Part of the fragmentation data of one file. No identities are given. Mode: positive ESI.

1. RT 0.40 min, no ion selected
strong (>30%): 758.72 760.69 786.40 786.60 786.79 787.79
medium (5-30%): 703.66 759.37 759.60 759.76 760.14 761.41 761.59 761.76 782.45 782.61 784.80 787.50 788.57 810.73 812.90 834.50

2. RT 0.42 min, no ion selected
strong (>30%): 758.15 758.37 758.69 759.54 760.37 760.68 761.75 782.66 786.30 786.66 787.47 787.79 788.84
medium (5-30%): 703.61 761.11 761.34 782.52 784.39 784.60 784.93 788.64 810.57

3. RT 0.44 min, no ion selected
strong (>30%): 758.67 759.64 760.69 761.70 786.72
medium (5-30%): 703.76 732.75 758.11 761.47 782.56 784.48 786.33 787.59 787.80 788.55 788.70 806.59 806.86 807.66 810.66 813.65 834.65

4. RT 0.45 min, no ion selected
strong (>30%): 758.41 758.67 759.47 759.73 760.58 786.63
medium (5-30%): 703.41 761.50 761.75 782.45 782.60 782.78 784.61 784.78 787.38 787.70 788.70 806.70 810.47 810.75 813.74 813.90

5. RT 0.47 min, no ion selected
strong (>30%): 758.60 759.42 759.70 760.55 786.67
medium (5-30%): 703.63 732.70 761.70 782.51 782.73 784.57 784.80 785.67 787.57 787.79 788.55 788.85 806.57 808.61 810.65 811.74 813.72

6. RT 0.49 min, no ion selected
strong (>30%): 758.63 759.61 760.61 760.78 761.77 786.43 786.72
medium (5-30%): 703.51 703.73 732.41 732.69 761.42 782.71 784.52 784.73 785.56 787.57 788.80 806.48 806.69 810.70 813.88

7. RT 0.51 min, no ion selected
strong (>30%): 758.61 759.70 760.67 786.77
medium (5-30%): 703.62 732.55 759.41 761.68 782.67 784.31 784.52 784.75 786.36 787.52 787.74 788.50 788.89 806.60 810.70 812.64 813.51 813.74

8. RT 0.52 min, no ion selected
strong (>30%): 758.46 758.84 759.61 760.56 761.48 761.73 786.66 787.57
medium (5-30%): 703.41 703.61 703.79 782.59 784.31 784.60 785.53 788.72 806.53 806.79 810.39 810.71 813.51 813.70

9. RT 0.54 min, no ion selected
strong (>30%): 758.61 759.61 760.38 760.72 786.70 787.69
medium (5-30%): 703.57 732.56 761.27 761.67 782.32 782.60 784.63 785.67 785.89 787.28 788.75 806.57 810.59 811.74 812.68 813.76

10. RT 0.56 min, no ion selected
strong (>30%): 758.61 759.57 760.61 786.61
medium (5-30%): 703.43 703.74 704.69 732.51 732.70 761.30 761.57 761.79 782.62 783.52 784.62 785.70 787.52 787.89 788.67 806.55 810.55 810.74

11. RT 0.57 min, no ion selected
strong (>30%): 758.63 759.57 760.65 761.62 786.58 786.79
medium (5-30%): 703.42 703.69 732.76 760.10 782.50 782.68 784.33 784.65 785.66 787.60 788.52 788.75 806.61 810.67 813.61 813.89

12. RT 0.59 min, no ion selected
strong (>30%): 758.61 759.61 760.60 761.67 782.57 786.66 787.63
medium (5-30%): 703.57 732.69 780.62 783.67 784.61 785.55 788.50 788.83 806.60 807.58 810.57 810.78 812.67 813.43 813.79

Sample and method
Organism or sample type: Homo sapiens
Mass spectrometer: ABI Sciex 5500 QTrap
Material: serum
Clinical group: sepsis-induced indirect ARDS
Sample: factor: eARDS
Project: Targeted metabolomics for ARDS
